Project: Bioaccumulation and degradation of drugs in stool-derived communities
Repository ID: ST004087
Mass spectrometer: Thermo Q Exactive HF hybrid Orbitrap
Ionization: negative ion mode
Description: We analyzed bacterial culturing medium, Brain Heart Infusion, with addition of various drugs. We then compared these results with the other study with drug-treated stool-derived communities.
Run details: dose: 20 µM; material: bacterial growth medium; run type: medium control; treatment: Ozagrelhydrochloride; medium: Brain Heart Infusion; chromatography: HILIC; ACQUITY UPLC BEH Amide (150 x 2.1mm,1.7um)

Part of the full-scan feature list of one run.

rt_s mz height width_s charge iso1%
163 182.057 7.0e5 2 - -
163 459.210 3.2e5 5 - -
163 294.110 3.1e5 2 - -
163 372.105 2.3e5 3 - -
163 117.690 2.2e5 2 - -
164 613.267 1.4e6 2 1 27
164 369.043 1.2e6 2 - -
164 295.094 1.1e6 2 - -
164 366.131 2.9e5 3 - -
164 115.087 2.4e5 2 - -
164 266.078 2.1e5 2 - -
164 334.108 1.6e5 2 - -
164 472.242 1.5e5 4 - -
164 460.169 1.5e5 3 - -
164 489.203 1.2e6 2 1 20
164 811.422 8.6e5 2 1 54
164 163.024 7.5e5 3 - -
164 288.120 7.3e5 2 - -
164 385.137 6.0e5 2 - -
164 607.215 5.1e5 2 - -
164 569.294 5.0e5 2 1 23
164 349.162 4.2e5 10 - -
164 263.107 3.9e5 2 - -
164 660.312 3.8e5 2 1 42
164 866.392 3.6e5 2 - -
164 470.189 2.6e5 2 - -
164 357.178 2.6e5 2 - -
164 321.049 2.5e5 4 - -
164 204.051 2.3e5 4 - -
164 448.242 2.2e5 2 - -
164 380.146 2.2e5 3 - -
164 557.222 2.1e5 2 - -
164 132.066 1.6e5 2 - -
164 383.168 1.6e5 2 - -
164 180.066 1.5e5 6 - -
164 264.073 1.3e5 6 - -
164 330.094 3.7e5 2 - -
164 514.252 3.1e5 2 - -
164 456.210 3.0e5 3 - -
164 261.073 1.9e5 2 - -
164 470.225 1.6e5 6 - -
164 314.136 1.6e5 2 - -
165 543.279 1.2e6 2 1 29
165 371.121 5.6e5 2 - -
165 422.179 5.3e5 2 - -
165 241.130 4.4e5 2 - -
165 478.192 3.7e5 2 - -
165 336.121 3.6e5 2 - -
165 410.106 2.9e5 2 - -
165 160.061 2.7e5 5 - -
165 476.215 2.7e5 3 - -
165 188.056 2.6e5 3 - -
165 352.064 2.5e5 2 - -
165 231.062 1.9e5 2 - -
165 566.751 1.9e5 2 - -
165 526.252 1.8e5 3 - -
165 213.088 1.7e5 4 - -
165 355.162 1.6e5 2 - -
165 386.059 1.5e5 2 - -
165 530.247 1.5e5 2 - -
165 494.200 1.5e5 2 - -
165 414.272 1.3e5 3 - -
165 413.070 1.3e6 2 - -
165 308.125 7.4e5 3 - -
165 317.098 6.0e5 3 - -
165 374.119 3.5e5 2 - -
165 216.099 3.1e5 4 - -
165 361.173 2.6e5 5 - -
165 296.102 2.2e5 2 - -
165 359.194 2.1e5 9 - -
165 422.070 1.8e5 2 - -
166 209.066 1.4e6 2 1 9
166 210.088 1.0e6 3 - -
166 341.109 5.0e5 2 - -
166 560.258 5.0e5 3 - -
166 357.251 3.8e5 4 - -
166 455.102 3.0e5 2 - -
166 657.322 2.5e5 2 - -
166 197.012 2.1e5 2 - -
166 343.126 2.0e5 3 - -
166 261.099 2.0e5 3 - -
166 602.243 1.9e5 2 - -
166 351.141 1.9e5 2 - -
166 324.120 1.9e5 2 - -
166 632.205 1.7e5 2 - -
166 164.071 1.4e6 41 - -
166 685.319 9.1e5 3 2 69
166 746.357 6.0e5 3 1 43
166 444.210 3.9e5 3 - -
166 506.274 3.5e5 2 - -
166 420.235 2.9e5 3 - -
166 716.348 2.8e5 3 - -
166 343.235 2.7e5 2 - -
166 645.311 2.1e5 3 - -
166 355.235 1.7e5 3 - -
167 210.991 1.3e6 2 - -
167 284.137 9.9e5 2 - -
167 166.034 5.9e5 2 - -
167 270.121 4.6e5 2 - -
167 251.079 4.3e5 2 - -
167 430.194 3.8e5 6 - -
167 224.077 2.5e5 3 - -
167 307.115 2.4e5 2 - -
167 366.215 2.1e5 2 - -
167 473.152 1.7e5 3 - -
167 190.928 1.6e5 7 - -
167 325.017 1.4e5 2 - -
167 224.023 6.5e5 2 - -
167 500.237 3.3e5 4 - -
167 452.179 1.9e5 2 - -
167 168.981 1.7e5 2 - -
167 229.083 1.1e6 2 - -
167 320.173 5.1e5 2 - -
167 338.184 4.2e5 2 1 18
167 691.236 3.7e5 2 1 30
167 421.246 1.9e5 2 - -
167 343.163 1.8e5 2 - -
167 572.185 1.4e5 2 - -
167 339.087 1.3e5 2 - -
168 517.214 1.2e6 2 1 27
168 504.148 1.2e6 3 1 17
168 387.189 1.1e6 2 - -
168 428.215 6.4e5 2 - -
168 572.115 5.2e5 2 - -
168 263.071 4.8e5 3 - -
168 407.168 4.2e5 7 - -
168 513.232 3.4e5 2 - -
168 353.183 3.0e5 2 - -
168 444.174 2.5e5 2 - -
168 264.109 2.4e5 4 - -
168 571.274 1.7e5 2 - -
168 325.125 1.3e5 3 - -
168 278.088 1.3e5 2 - -
168 499.253 1.2e6 2 1 24
168 253.131 1.0e6 2 - -
168 290.136 9.1e5 2 - -
168 72.008 7.4e5 2 - -
168 188.104 7.0e5 2 - -
168 429.199 6.3e5 3 - -
168 431.179 6.0e5 4 1 19
168 549.088 4.0e5 2 - -
168 180.077 3.3e5 2 - -
168 287.136 3.2e5 4 - -
168 369.043 3.1e5 2 - -
168 315.167 2.9e5 2 - -
168 284.099 2.7e5 2 - -
168 447.210 2.7e5 3 - -
168 278.124 2.5e5 4 - -
168 303.083 2.0e5 2 - -
168 216.051 2.0e5 6 - -
168 381.140 1.7e5 2 - -
168 546.242 1.6e5 2 - -
168 314.099 1.3e5 2 - -
169 292.167 1.4e6 2 - -
169 373.173 1.3e6 3 - -
169 392.114 1.1e6 2 - -
169 546.735 9.4e5 2 - -
169 180.981 4.5e5 2 - -
169 191.763 3.8e5 4 - -
169 190.280 3.6e5 4 - -
169 295.094 3.5e5 3 - -
169 396.208 2.8e5 5 - -
169 105.031 2.3e5 2 - -
169 331.178 2.3e5 2 - -
169 404.168 1.7e5 5 - -
169 344.147 1.3e5 2 - -
169 486.293 1.3e5 6 - -
169 403.149 1.1e6 2 - -
169 246.109 7.5e5 3 - -
169 586.285 6.6e5 2 - -
169 238.987 6.4e5 4 - -
169 604.247 4.3e5 4 - -
169 182.996 4.1e5 3 - -
169 399.054 3.6e5 2 - -
169 262.057 3.5e5 5 - -
169 325.053 3.4e5 2 - -
169 211.001 3.4e5 1 - -
169 406.183 3.3e5 4 - -
169 306.083 3.1e5 2 - -
169 658.307 2.7e5 2 - -
169 474.221 2.7e5 5 - -
169 529.263 2.4e5 2 - -
169 245.971 1.3e6 2 - -
169 147.042 1.2e6 2 - -
169 195.992 1.0e6 2 - -
169 183.970 7.7e5 2 - -
169 389.168 6.8e5 4 - -
169 315.081 6.1e5 2 - -
169 201.981 5.0e5 2 - -
169 383.114 4.9e5 2 - -
169 111.019 4.4e5 4 - -
169 502.216 4.2e5 2 - -
169 95.024 3.8e5 3 - -
169 630.312 3.4e5 2 - -
169 405.071 3.3e5 2 - -
169 132.042 3.3e5 2 - -
169 573.253 3.2e5 2 - -
169 194.027 2.9e5 3 - -
169 261.073 2.6e5 2 - -
169 335.147 2.4e5 3 - -
169 433.241 2.3e5 2 - -
169 368.194 2.1e5 4 - -
169 71.013 2.0e5 4 - -
169 286.974 1.7e5 2 - -
169 229.156 1.6e5 12 - -
170 288.120 1.4e6 4 1 16
170 138.984 1.2e6 2 - -
170 193.035 7.4e5 4 - -
170 258.110 6.8e5 2 - -
170 220.082 6.8e5 2 - -
170 374.168 6.1e5 2 - -
170 297.086 5.3e5 2 - -
170 279.018 5.1e5 2 - -
170 205.035 4.9e5 5 - -
170 629.310 4.5e5 2 - -
170 191.002 4.4e5 4 - -
170 393.994 3.9e5 2 - -
170 345.050 3.8e5 2 - -
170 365.157 3.7e5 3 - -
170 94.994 3.6e5 2 - -
170 419.131 2.3e5 3 - -
170 391.184 1.8e5 4 - -
170 199.072 1.5e5 3 - -
170 417.163 8.9e5 2 - -
170 456.210 8.4e5 2 1 25
170 345.142 5.8e5 2 - -
170 146.543 5.2e5 2 - -
170 145.550 4.6e5 2 - -
170 602.196 4.4e5 2 - -
170 443.080 4.3e5 2 - -
170 676.307 3.7e5 2 - -
170 88.987 3.6e5 3 - -
170 337.126 3.6e5 3 - -
170 289.068 3.0e5 3 - -
170 357.226 3.0e5 4 - -
170 299.136 2.3e5 2 - -
170 490.216 1.9e5 5 - -
171 174.088 1.3e6 2 - -
171 393.152 7.9e5 4 - -
171 202.083 6.9e5 2 - -
171 343.210 5.9e5 4 - -
171 318.131 1.3e6 4 1 12
171 308.099 6.1e5 3 - -
171 324.168 3.1e5 4 - -
171 343.235 2.0e5 3 - -
171 190.035 1.9e5 2 - -
171 523.325 1.0e6 3 1 33
171 171.006 7.2e5 3 - -
171 559.199 4.8e5 2 - -
171 293.049 4.4e5 2 - -
171 235.076 4.2e5 2 - -
171 215.033 2.0e5 3 - -
171 423.152 1.9e5 2 - -
172 210.991 1.4e6 2 - -
172 315.204 9.6e5 3 - -
172 276.120 5.3e5 4 - -
172 250.093 5.2e5 3 - -
172 511.098 4.8e5 2 - -
172 701.274 4.0e5 1 - -
172 513.123 3.6e5 1 - -
172 329.220 3.6e5 6 - -
172 385.173 3.5e5 2 - -
172 473.163 3.3e5 2 - -
172 504.232 2.8e5 3 - -
172 537.168 2.6e5 2 - -
172 601.212 2.6e5 2 - -
172 367.136 1.6e5 3 - -
172 134.017 1.5e5 3 - -
172 180.059 1.4e5 3 - -
172 441.035 1.4e5 2 - -
172 341.109 1.4e6 2 1 12
172 377.086 1.1e6 2 - -
172 547.227 9.9e5 2 2 52
172 545.184 9.5e5 2 1 18
172 228.064 8.1e5 3 - -
172 729.232 7.7e5 2 - -
172 431.104 6.3e5 2 - -
172 96.778 5.0e5 2 - -
172 415.231 4.0e5 3 - -
172 96.780 3.9e5 2 - -
172 600.300 2.9e5 2 - -
172 168.042 2.6e5 2 - -
172 122.072 2.4e5 3 - -
172 358.173 2.3e5 2 - -
172 166.062 2.2e5 2 - -
172 311.038 2.0e5 3 - -
172 304.145 1.9e5 2 - -
172 446.152 1.7e5 2 - -
172 592.210 1.7e5 2 - -
172 533.136 1.7e5 2 - -
172 532.189 1.4e5 2 - -
172 416.252 1.4e5 2 - -
172 218.030 1.4e5 3 - -
173 403.184 1.4e6 3 1 24
173 589.210 1.2e6 2 1 23
173 558.216 8.1e5 2 - -
173 354.179 7.7e5 3 - -
173 722.302 6.0e5 2 1 40
173 598.285 5.0e5 2 - -
173 459.045 5.0e5 2 - -
173 373.192 4.2e5 3 - -
173 414.200 3.8e5 3 - -
173 379.083 3.6e5 2 - -
173 167.997 3.4e5 2 - -
173 173.926 2.9e5 4 - -
173 401.168 2.8e5 3 - -
173 166.965 2.8e5 3 - -
173 745.301 2.3e5 2 - -
173 373.221 2.2e5 3 - -
173 557.258 2.0e5 3 - -
173 665.145 2.0e5 2 - -
173 475.131 2.0e5 2 - -
173 418.166 1.9e5 2 - -
173 320.146 1.6e5 2 - -
173 323.029 9.9e5 2 - -
173 433.194 9.6e5 2 - -
173 304.115 6.8e5 2 - -
173 419.179 5.4e5 2 - -
173 276.139 4.2e5 2 - -
173 518.173 3.5e5 2 - -
173 587.268 3.0e5 2 - -
173 396.189 3.0e5 2 - -
173 543.690 2.8e5 2 - -
173 487.216 2.7e5 3 - -
173 348.141 2.4e5 2 - -
173 395.131 2.3e5 2 - -
173 422.178 2.3e5 2 - -
173 382.173 2.3e5 3 - -
173 375.152 2.0e5 2 - -
173 458.262 1.7e5 2 - -
173 412.257 1.6e5 3 - -
174 473.091 5.4e5 2 - -
174 178.072 4.4e5 2 - -
174 329.147 4.2e5 2 - -
174 460.205 4.1e5 6 - -
174 544.226 4.1e5 2 - -
174 343.163 2.7e5 2 - -
174 447.174 2.6e5 4 - -
174 547.289 2.6e5 2 - -
174 98.024 2.1e5 8 - -
174 400.232 1.6e5 5 - -
174 161.056 8.5e5 5 - -
174 87.008 6.6e5 4 - -
174 246.110 6.3e5 2 - -
174 253.131 5.8e5 2 - -
174 114.019 5.1e5 2 - -
174 677.338 4.0e5 2 - -
174 133.027 3.6e5 2 - -
174 191.006 3.3e5 6 - -
174 85.028 3.2e5 6 - -
174 206.067 2.9e5 2 - -
174 405.071 2.7e5 4 - -
174 191.038 2.3e5 4 - -
174 336.168 2.0e5 2 - -
174 329.195 1.8e5 2 - -
174 362.022 1.6e5 2 - -
174 543.242 1.4e5 2 - -
174 115.003 9.0e5 2 - -
174 185.056 4.3e5 3 - -
174 373.065 3.7e5 2 - -
174 371.157 3.0e5 2 - -
174 236.023 2.1e5 3 - -
174 198.991 1.8e5 2 - -
174 310.152 1.3e5 5 - -
175 483.294 8.9e5 2 1 22
175 202.083 5.7e5 3 - -
175 257.125 4.9e5 4 - -
175 308.162 4.5e5 3 - -
175 197.895 4.1e5 2 - -
175 178.884 2.7e5 2 - -
175 301.044 2.6e5 2 - -
175 469.134 2.5e5 2 - -
175 314.906 2.2e5 2 - -
175 420.235 2.1e5 3 - -
175 412.883 1.8e5 2 - -
175 401.215 1.7e5 8 - -
175 259.034 1.5e5 2 - -
175 196.950 1.2e6 2 - -
175 322.045 1.1e6 3 - -
175 294.928 6.5e5 2 - -
175 342.144 5.9e5 3 - -
175 443.632 5.5e5 3 2 35
175 158.925 5.0e5 2 - -
175 581.272 4.1e5 2 - -
175 178.940 4.1e5 2 - -
175 420.022 3.7e5 3 - -
175 210.962 3.6e5 3 - -
175 559.237 3.3e5 2 - -
175 264.147 3.3e5 3 - -
175 257.114 3.0e5 3 - -
175 331.055 2.3e5 2 - -
175 262.105 2.1e5 4 - -
175 443.191 2.0e5 3 - -
175 204.015 1.8e5 2 - -
175 202.997 1.3e5 4 - -
176 190.969 1.2e6 3 1 12
176 303.131 7.4e5 3 - -
176 401.108 3.9e5 2 - -
176 301.188 3.4e5 4 - -
176 216.928 3.0e5 2 - -
